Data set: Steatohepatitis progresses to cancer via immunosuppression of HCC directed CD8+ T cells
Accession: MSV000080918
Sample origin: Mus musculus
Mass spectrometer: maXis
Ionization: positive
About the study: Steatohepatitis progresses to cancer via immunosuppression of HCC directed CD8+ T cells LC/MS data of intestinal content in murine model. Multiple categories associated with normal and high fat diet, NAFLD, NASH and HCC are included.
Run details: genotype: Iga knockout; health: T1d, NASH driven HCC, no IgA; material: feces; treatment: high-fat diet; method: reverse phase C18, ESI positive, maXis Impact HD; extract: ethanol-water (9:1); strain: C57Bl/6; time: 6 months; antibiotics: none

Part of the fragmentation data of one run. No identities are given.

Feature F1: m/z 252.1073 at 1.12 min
{"masses": [245.8736,236.0945,205.0940,204.9779,175.1190,166.0826,138.0545,137.0493,136.0629,120.0790], "heights": [124,101,112,93,126,98,141,261,1000,87]}

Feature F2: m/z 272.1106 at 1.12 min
{"masses": [272.1096,262.1519,248.0054,238.1844,219.0147,174.9595,173.0862,159.0287,116.0714,110.0707], "heights": [1000,211,101,106,170,170,110,119,115,188]}

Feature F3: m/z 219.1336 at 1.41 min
{"masses": [219.1309,209.0331,201.1396,198.9981,195.0149,184.0919,141.0029,132.1005,108.9636,90.0593], "heights": [1000,76,76,78,67,64,71,104,73,149]}

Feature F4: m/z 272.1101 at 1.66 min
{"masses": [272.1078,247.0898,235.0728,230.1518,175.1210,173.0917,156.0713,155.0836,127.0875,102.0586], "heights": [1000,61,64,60,73,70,59,113,107,61]}

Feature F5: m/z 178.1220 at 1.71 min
{"masses": [178.1205,150.0666,147.1134,132.0826,131.0071,125.0735,123.0516,119.0504,87.8845,86.0984], "heights": [1000,75,84,123,126,126,81,117,129,321]}

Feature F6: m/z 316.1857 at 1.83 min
{"masses": [316.1843,314.1877,218.1182,217.1180,215.1362,199.1108,186.0815,159.0746,143.1162,86.0979], "heights": [1000,310,230,413,478,170,162,177,191,240]}

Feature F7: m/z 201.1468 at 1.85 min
{"masses": [201.1468,185.1072,178.1073,175.1176,158.0912,147.1104,132.1016,131.0980,130.0963,86.0972], "heights": [638,78,75,394,125,78,65,68,80,1000]}

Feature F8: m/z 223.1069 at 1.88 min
{"masses": [223.1093,177.1031,176.1049,167.0922,166.0870,164.0726,163.0399,129.1032,120.0819,116.0760], "heights": [692,264,154,140,901,186,133,197,1000,91]}

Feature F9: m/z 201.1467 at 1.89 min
{"masses": [201.1491,175.1162,158.1006,155.0812,135.0674,135.0049,116.0730,87.1021,86.0973,84.0469], "heights": [240,136,112,84,134,96,90,130,1000,104]}

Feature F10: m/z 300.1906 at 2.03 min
{"masses": [300.1888,298.0919,229.1527,213.1617,195.0922,187.1077,137.0627,136.0608,130.0856,86.0981], "heights": [1000,109,146,122,123,768,312,729,108,172]}

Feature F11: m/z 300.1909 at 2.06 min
{"masses": [300.1897,298.0944,230.1599,229.1562,187.1070,169.0956,137.0631,136.0623,116.0747,86.0967], "heights": [640,167,79,338,151,104,83,1000,71,190]}

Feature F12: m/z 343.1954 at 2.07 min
{"masses": [343.1922,309.1415,267.1362,239.1379,229.1528,227.1084,201.1262,136.0737,116.0713,86.0992], "heights": [734,329,229,244,1000,234,202,182,295,248]}

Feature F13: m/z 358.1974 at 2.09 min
{"masses": [358.2016,356.2188,244.1292,230.1589,209.0912,181.0973,147.1114,132.0999,116.0718,86.0980], "heights": [1000,435,486,424,420,541,486,741,427,965]}

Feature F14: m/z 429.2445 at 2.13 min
{"masses": [429.2439,427.2486,427.2063,370.1982,217.1205,215.1396,197.0930,136.0717,116.0699,86.0971], "heights": [1000,184,155,130,187,182,194,143,160,144]}

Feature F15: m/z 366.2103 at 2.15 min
{"masses": [364.2005,245.1495,235.1204,229.1557,203.1380,201.0879,136.0749,120.0820,110.0718,86.0990], "heights": [247,1000,328,547,540,242,458,519,468,570]}

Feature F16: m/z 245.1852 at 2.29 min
{"masses": [245.1841,201.1033,147.1145,143.1164,130.0902,120.0810,102.0400,87.1018,86.0978,84.0798], "heights": [842,83,152,58,73,47,51,70,1000,46]}

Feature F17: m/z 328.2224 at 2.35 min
{"masses": [328.2200,326.2047,215.1384,213.1590,211.1463,196.1355,185.1606,120.0796,116.0715,86.0987], "heights": [1000,223,361,557,130,135,177,240,521,402]}

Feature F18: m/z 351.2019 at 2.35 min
{"masses": [351.1987,229.1537,202.0861,201.1219,136.0760,123.0560,120.0826,116.0729,110.0706,86.0975], "heights": [1000,762,216,248,219,514,332,320,216,671]}

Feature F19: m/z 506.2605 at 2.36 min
{"masses": [506.2607,504.2543,503.2736,503.2348,497.2529,389.1776,231.1168,228.1316,187.1072,136.0745], "heights": [1000,181,179,166,139,144,161,197,358,139]}

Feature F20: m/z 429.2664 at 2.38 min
{"masses": [429.2708,427.2529,316.1860,217.1192,215.1382,211.1414,187.1057,183.1500,116.0720,86.0978], "heights": [1000,341,289,297,809,272,311,346,624,921]}

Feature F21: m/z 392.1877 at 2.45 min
{"masses": [392.1881,279.1350,261.0926,249.1314,245.1112,243.1339,215.1368,150.0573,136.0764,86.0990], "heights": [1000,365,354,568,480,328,340,340,454,863]}

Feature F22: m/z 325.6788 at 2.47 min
{"masses": [325.6788,229.1544,215.1392,209.1333,197.1275,147.1104,136.0774,121.0873,120.0813,86.0980], "heights": [193,1000,562,125,245,128,138,149,165,466]}

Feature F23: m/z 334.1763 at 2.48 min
{"masses": [334.1797,332.1873,215.1363,201.1215,187.1418,173.1300,129.1063,120.0829,116.0704,86.0971], "heights": [1000,400,520,635,410,805,410,855,845,635]}

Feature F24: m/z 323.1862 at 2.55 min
{"masses": [323.1909,226.1191,223.1079,213.1192,205.0961,177.1018,147.1138,129.1043,120.0817,86.0982], "heights": [264,239,275,261,551,330,272,500,1000,283]}

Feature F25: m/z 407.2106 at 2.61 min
{"masses": [407.2073,399.2098,398.7089,398.2094,294.1819,247.1074,246.1258,136.0760,129.1041,120.0796], "heights": [1000,260,390,254,443,404,249,371,344,412]}

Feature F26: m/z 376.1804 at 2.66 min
{"masses": [376.1771,374.2282,367.6656,304.1628,243.1328,215.1375,159.0896,120.0822,116.0694,86.0975], "heights": [818,237,260,185,240,343,292,1000,204,372]}

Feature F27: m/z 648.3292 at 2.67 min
{"masses": [646.3317,645.3477,419.1505,341.1439,317.1346,299.1250,239.1096,231.1343,216.0961,136.0757], "heights": [508,350,256,248,297,415,252,1000,293,281]}

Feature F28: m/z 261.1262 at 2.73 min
{"masses": [261.1251,236.1427,215.1174,172.0788,132.1004,120.0809,103.0430,102.0376,86.0998,85.0125], "heights": [1000,111,377,106,251,91,172,432,113,174]}

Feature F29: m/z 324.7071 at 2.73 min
{"masses": [324.7043,227.1759,204.1332,200.1827,199.1777,186.1194,130.0869,129.1040,120.0819,86.0979], "heights": [170,262,124,168,574,168,194,148,531,1000]}

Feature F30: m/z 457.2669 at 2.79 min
{"masses": [457.2678,455.2508,337.1732,247.1094,231.1721,229.1545,215.1396,136.0772,129.1015,86.0971], "heights": [489,333,268,378,323,1000,626,241,243,448]}

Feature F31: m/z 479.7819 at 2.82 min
{"masses": [479.7834,478.2802,477.2543,215.1417,214.1625,213.1585,185.1646,147.1138,136.0781,86.0980], "heights": [1000,157,239,206,123,485,497,131,157,401]}

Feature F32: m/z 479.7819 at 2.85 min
{"masses": [479.7873,478.2620,477.2195,417.7020,374.2058,213.1651,213.0838,187.1462,185.1658,86.0969], "heights": [1000,389,349,276,335,333,300,333,268,265]}

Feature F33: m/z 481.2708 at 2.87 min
{"masses": [481.2730,479.2859,479.2491,417.2050,374.2010,226.1191,215.1368,187.1435,185.1649,86.0987], "heights": [1000,348,390,375,727,448,823,961,360,478]}

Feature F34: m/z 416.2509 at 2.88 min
{"masses": [416.2451,407.2472,373.2382,300.1183,215.1398,201.1243,189.0860,136.0774,116.0709,86.0979], "heights": [975,707,370,417,710,502,655,400,515,1000]}

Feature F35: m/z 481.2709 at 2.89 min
{"masses": [479.2533,374.7079,267.1322,215.1379,187.1418,187.1067,157.1353,136.0742,120.0798,86.0987], "heights": [887,348,394,452,982,407,339,330,932,1000]}

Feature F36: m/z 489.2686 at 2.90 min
{"masses": [489.2639,487.2961,487.2198,229.1534,215.0990,213.1591,201.1238,159.0771,136.0771,86.0975], "heights": [766,409,1000,424,342,297,353,372,498,848]}

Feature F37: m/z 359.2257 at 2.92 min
{"masses": [263.1393,247.1446,229.1198,225.1223,201.1222,129.1055,120.0823,116.0702,110.0723,86.0983], "heights": [586,487,528,217,1000,290,490,402,352,522]}

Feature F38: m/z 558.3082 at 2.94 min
{"masses": [556.7674,556.3354,555.7810,555.3373,229.1581,229.1202,185.1671,159.0939,120.0801,86.0991], "heights": [583,662,547,892,899,532,575,590,698,1000]}

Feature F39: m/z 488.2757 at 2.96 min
{"masses": [488.2788,263.1402,243.1311,242.1511,201.1210,199.0872,157.0947,136.0777,120.0810,86.0986], "heights": [1000,344,299,273,270,341,257,460,248,389]}

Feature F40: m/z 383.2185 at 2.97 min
{"masses": [383.2188,381.1834,340.2122,260.1107,147.1137,133.0590,129.1036,120.0788,104.0540,86.0983], "heights": [1000,91,92,121,97,104,177,93,258,148]}

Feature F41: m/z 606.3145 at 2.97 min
{"masses": [606.3109,604.2904,603.3165,602.8151,314.2093,293.1104,215.1385,213.1205,136.0764,129.1003], "heights": [472,391,342,340,167,258,1000,221,256,202]}

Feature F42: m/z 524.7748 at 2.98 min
{"masses": [524.7772,523.2742,522.2953,522.2562,435.2691,284.1541,175.1217,136.0750,129.1025,120.0817], "heights": [316,316,273,306,342,345,283,415,1000,349]}

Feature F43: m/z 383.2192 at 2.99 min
{"masses": [383.2201,381.1685,261.1548,246.1832,147.1157,130.0890,129.1040,120.0804,104.0544,86.0970], "heights": [1000,258,229,375,508,275,342,396,292,475]}

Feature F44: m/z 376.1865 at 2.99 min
{"masses": [376.1826,374.1938,279.1248,261.1561,243.1366,227.1617,216.1345,199.1810,143.1170,116.0697], "heights": [1000,97,136,117,116,98,98,121,103,109]}

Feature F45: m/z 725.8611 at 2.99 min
{"masses": [723.3478,722.4043,717.8303,707.3246,498.2355,354.1320,294.1378,214.1190,173.0925,171.1137], "heights": [1000,825,754,930,1000,719,754,754,842,772]}

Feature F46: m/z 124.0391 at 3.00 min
{"masses": [124.0394,79.0550], "heights": [1000,96]}

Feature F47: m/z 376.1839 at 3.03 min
{"masses": [376.1867,374.1999,374.1615,371.1703,279.1339,243.1336,233.1289,171.1145,136.0733,86.0989], "heights": [1000,227,147,147,365,178,314,156,133,320]}

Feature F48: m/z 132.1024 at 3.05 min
{"masses": [132.1027,113.9650,94.9788,86.0975], "heights": [1000,82,40,716]}

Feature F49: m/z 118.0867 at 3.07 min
{"masses": [118.0872,102.0134], "heights": [1000,47]}

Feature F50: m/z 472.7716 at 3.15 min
{"masses": [472.7692,471.2383,428.2646,242.1572,229.1550,215.1348,197.1273,129.0643,120.0793,86.0977], "heights": [964,308,356,396,471,290,287,236,296,1000]}

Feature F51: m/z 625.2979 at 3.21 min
{"masses": [625.3021,623.3245,622.3162,622.2698,622.0170,235.1024,228.1361,217.0953,187.1062,120.0823], "heights": [890,275,211,254,231,203,185,306,1000,422]}

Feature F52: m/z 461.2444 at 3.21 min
{"masses": [461.2454,459.2685,263.1374,231.1681,229.1538,205.1031,201.1229,157.0979,120.0821,86.0983], "heights": [537,260,131,122,1000,113,113,211,271,263]}

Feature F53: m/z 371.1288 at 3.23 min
{"masses": [345.1542,291.1694,273.1588,223.0930,173.0766,167.0905,166.0858,148.0739,132.1032,86.0976], "heights": [108,600,284,108,110,170,1000,394,131,211]}

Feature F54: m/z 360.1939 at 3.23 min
{"masses": [360.1992,358.1864,337.2079,229.1533,229.0997,227.1815,215.1241,201.1104,199.1765,86.0981], "heights": [903,266,255,440,324,270,487,355,351,1000]}

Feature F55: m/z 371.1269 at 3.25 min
{"masses": [369.2331,293.1864,291.1694,273.1570,235.1113,168.1005,166.0871,149.0813,148.0769,86.0974], "heights": [218,361,459,310,222,437,1000,228,374,272]}

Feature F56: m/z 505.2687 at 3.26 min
{"masses": [505.2723,502.3188,502.2788,277.1544,249.1589,229.1517,158.0918,136.0739,120.0825,86.0987], "heights": [525,459,443,263,255,1000,274,447,455,694]}

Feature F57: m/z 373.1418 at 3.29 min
{"masses": [293.1859,291.1750,263.1360,245.1333,229.1503,168.1009,166.0881,150.0931,148.0749,120.0824], "heights": [860,518,389,502,591,1000,891,751,316,446]}

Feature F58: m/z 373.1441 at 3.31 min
{"masses": [294.1898,293.1855,292.2007,275.1744,244.1052,229.1575,168.1032,166.0879,159.0958,120.0817], "heights": [397,382,266,296,286,1000,965,397,367,447]}

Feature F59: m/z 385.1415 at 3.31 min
{"masses": [336.1723,304.1729,303.1698,181.1060,180.1026,126.0542,124.0765,120.0809,88.0410,86.0995], "heights": [36,129,1000,100,898,43,106,51,39,65]}

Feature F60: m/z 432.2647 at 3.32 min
{"masses": [432.2617,430.2490,426.2072,245.1270,201.1145,143.1219,141.0673,136.0766,120.0804,86.0978], "heights": [1000,145,198,193,142,193,216,150,491,667]}

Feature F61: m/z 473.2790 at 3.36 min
{"masses": [473.2739,471.2454,388.2264,229.1523,171.1117,169.1319,130.0484,129.1044,120.0798,86.0988], "heights": [559,241,179,1000,191,194,197,162,594,529]}

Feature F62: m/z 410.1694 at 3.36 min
{"masses": [410.1730,408.2522,340.2242,339.2170,313.1121,267.1107,217.1405,213.1263,120.0801,86.0992], "heights": [1000,224,209,170,260,152,152,152,281,352]}

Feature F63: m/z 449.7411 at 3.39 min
{"masses": [449.7472,447.2220,350.1700,235.1117,229.1557,207.1114,162.0918,129.1031,120.0809,86.0978], "heights": [361,294,189,253,217,1000,231,256,436,169]}

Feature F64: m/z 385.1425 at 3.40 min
{"masses": [304.1731,303.1685,245.1255,181.1045,180.1022,138.0925,126.0572,124.0751,120.0824,86.0971], "heights": [188,1000,52,80,710,35,37,72,190,42]}

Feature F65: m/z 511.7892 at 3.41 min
{"masses": [511.7912,510.2775,508.7516,503.2874,500.7718,376.7060,258.1467,249.1539,231.1494,86.0964], "heights": [1000,236,211,225,182,204,286,254,189,561]}

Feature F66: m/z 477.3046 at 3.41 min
{"masses": [477.3025,475.2563,340.2600,227.1731,218.1449,213.1571,200.1796,199.1799,185.1650,86.0979], "heights": [633,345,330,833,318,279,276,712,303,1000]}

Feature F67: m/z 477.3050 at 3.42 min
{"masses": [477.3080,364.2258,340.2562,263.1374,228.1806,227.1749,200.1818,199.1802,185.1640,86.0973], "heights": [900,286,337,253,246,1000,286,947,317,938]}

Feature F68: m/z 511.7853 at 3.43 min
{"masses": [511.7863,502.7893,390.2228,283.1042,261.1555,211.1427,200.1421,181.0988,136.0764,86.0994], "heights": [1000,292,271,243,219,227,239,239,518,692]}

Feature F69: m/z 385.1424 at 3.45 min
{"masses": [305.1849,304.1714,303.1713,180.1014,126.0908,125.0796,124.0747,120.0810,116.0713,86.0976], "heights": [103,55,281,1000,57,45,70,109,76,116]}

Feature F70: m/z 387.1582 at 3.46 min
{"masses": [305.1852,304.1700,303.1690,181.1031,180.1015,180.0681,162.0921,126.0579,120.0811,116.0700], "heights": [224,32,141,111,1000,36,36,39,44,40]}

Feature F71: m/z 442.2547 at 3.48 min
{"masses": [442.2514,440.2880,439.2905,327.1917,228.1213,215.1360,200.1262,136.0797,116.0700,86.0989], "heights": [190,235,233,1000,447,586,318,172,459,262]}

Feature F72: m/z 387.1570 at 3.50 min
{"masses": [385.2040,306.1923,305.1880,303.1716,213.1157,181.1072,180.1015,134.0993,126.0911,120.0817], "heights": [109,85,176,162,64,107,1000,73,99,76]}

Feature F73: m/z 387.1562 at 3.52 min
{"masses": [385.1707,385.1233,305.1827,303.1700,245.1259,181.1038,180.1021,166.0857,134.0976,86.0972], "heights": [109,62,279,153,65,149,1000,66,62,81]}

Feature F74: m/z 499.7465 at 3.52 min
{"masses": [498.2461,229.1537,229.1161,213.0879,201.1227,197.1339,169.1355,136.0751,130.0878,86.0973], "heights": [260,1000,391,268,774,230,272,590,226,253]}

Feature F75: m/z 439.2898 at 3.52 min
{"masses": [439.2878,327.1876,324.2238,229.1507,228.1235,211.1428,200.1256,183.1471,116.0708,86.0984], "heights": [1000,334,283,187,254,591,318,390,337,489]}

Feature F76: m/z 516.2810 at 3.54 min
{"masses": [516.2797,514.2936,508.2357,261.1510,230.1549,229.1553,227.1732,215.1377,120.0790,86.1002], "heights": [232,144,142,203,137,1000,173,144,194,158]}

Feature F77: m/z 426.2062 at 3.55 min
{"masses": [424.1792,423.0914,389.2708,305.1861,262.0991,185.1289,181.1015,180.1015,120.0838,86.0986], "heights": [174,67,73,551,89,73,89,1000,147,120]}

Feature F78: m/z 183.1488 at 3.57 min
{"masses": [183.1467,177.9771,159.9697,159.0924,156.1402,151.0513,142.0461,141.9585,131.9724,85.0692], "heights": [880,110,242,153,1000,117,114,261,104,101]}

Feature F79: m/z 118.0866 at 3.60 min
{"masses": [118.0881,113.0252,98.0203,76.9331], "heights": [1000,80,97,106]}

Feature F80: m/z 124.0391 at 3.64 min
{"masses": [124.0401,113.9584], "heights": [1000,68]}

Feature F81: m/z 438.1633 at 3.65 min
{"masses": [438.1645,422.3081,387.2516,326.2068,323.1095,279.1308,269.1830,159.0814,120.0799,116.0740], "heights": [1000,163,326,209,192,192,216,174,220,184]}

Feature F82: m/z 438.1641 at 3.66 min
{"masses": [438.1636,420.1557,405.2917,326.1989,229.1548,215.1386,159.0897,147.1135,120.0826,86.0982], "heights": [1000,215,140,152,146,160,160,149,229,307]}

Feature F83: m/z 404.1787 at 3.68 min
{"masses": [404.1794,387.2467,386.1711,369.2369,349.9518,261.1189,229.1520,188.1438,187.1429,116.0710], "heights": [1000,108,101,112,130,179,614,96,603,110]}

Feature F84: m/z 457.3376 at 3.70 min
{"masses": [457.3413,326.2416,263.1610,245.1858,215.1322,213.1586,185.1687,132.1113,120.0823,86.0983], "heights": [1000,420,167,953,212,720,497,176,203,426]}

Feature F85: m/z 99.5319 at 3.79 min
{"masses": [96.0104,95.9985,87.0092,79.0138], "heights": [1000,830,681,255]}

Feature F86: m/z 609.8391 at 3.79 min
{"masses": [609.8400,608.3127,607.3258,606.3334,397.2163,215.1433,187.1435,185.1654,120.0790,86.0976], "heights": [1000,369,258,266,246,333,242,325,278,730]}

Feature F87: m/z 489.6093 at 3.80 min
{"masses": [388.3789,229.1507,215.1324,201.1219,197.1060,175.1146,173.1272,145.1024,110.0740,86.0960], "heights": [271,310,243,604,235,314,1000,325,282,431]}

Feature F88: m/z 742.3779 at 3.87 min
{"masses": [742.3809,740.4572,740.3557,738.3708,319.1589,315.1613,228.1394,200.1379,187.1074,120.0802], "heights": [1000,89,106,81,93,92,89,95,96,105]}

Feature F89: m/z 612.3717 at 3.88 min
{"masses": [612.3717,610.3189,609.3485,567.3751,399.7057,318.1759,242.1445,227.0938,185.1276,157.1323], "heights": [1000,392,412,294,270,431,289,333,358,799]}

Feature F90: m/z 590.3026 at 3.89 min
{"masses": [590.3057,405.2229,376.1673,247.1110,215.1412,214.1262,213.1254,203.1138,120.0807,116.0721], "heights": [1000,172,187,248,262,201,706,251,175,268]}

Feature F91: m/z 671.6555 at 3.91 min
{"masses": [671.6528,669.3536,665.3100,633.7853,560.3018,512.2108,461.2192,365.1897,159.0927,86.0983], "heights": [1000,95,119,93,92,92,93,116,409,201]}

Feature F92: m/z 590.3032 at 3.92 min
{"masses": [590.3051,588.3271,555.3414,248.1125,231.1174,219.1460,213.1236,159.0978,153.0736,120.0799], "heights": [950,162,218,162,168,162,1000,227,221,315]}

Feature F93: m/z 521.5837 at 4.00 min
{"masses": [521.5801,519.2734,498.4829,409.2848,312.1888,200.1400,197.1297,169.1355,130.0664,120.0813], "heights": [1000,358,343,318,313,502,483,413,408,303]}

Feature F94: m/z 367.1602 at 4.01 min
{"masses": [367.1624,315.6633,270.1080,253.1866,249.1670,222.1273,187.0824,177.1008,161.1383,120.0831], "heights": [1000,58,414,93,58,56,63,64,58,73]}

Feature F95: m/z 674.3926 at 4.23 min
{"masses": [674.3958,671.3392,636.4014,606.9631,557.6743,332.1581,263.1814,229.1529,187.1426,159.0913], "heights": [1000,154,158,145,148,158,154,145,710,151]}

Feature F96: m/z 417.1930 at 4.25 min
{"masses": [415.0985,414.8412,351.0638,337.1227,335.2167,320.2237,319.2229,302.2148,120.0821,86.0977], "heights": [235,174,174,226,196,196,1000,174,417,165]}

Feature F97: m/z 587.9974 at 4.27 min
{"masses": [587.9944,586.3629,344.1691,343.1644,227.1732,199.1799,199.1049,175.1212,120.0810,86.0976], "heights": [151,114,305,1000,161,297,114,114,130,129]}

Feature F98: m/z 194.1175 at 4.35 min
{"masses": [194.1150,183.0191,170.0469,164.9800,154.9965,153.0710,135.0469,121.1106,120.0798], "heights": [1000,106,99,114,80,53,220,148,208]}

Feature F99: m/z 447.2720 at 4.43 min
{"masses": [447.2748,445.2438,444.2575,431.3200,371.2472,369.2310,352.1287,265.1743,187.1445,135.0790], "heights": [1000,173,57,107,56,66,75,67,59,59]}

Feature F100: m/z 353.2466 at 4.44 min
{"masses": [353.2432,335.2331,287.1924,245.1576,225.1630,183.1154,171.1169,169.1015,157.1080,131.0810], "heights": [1000,180,151,177,130,130,135,132,161,119]}
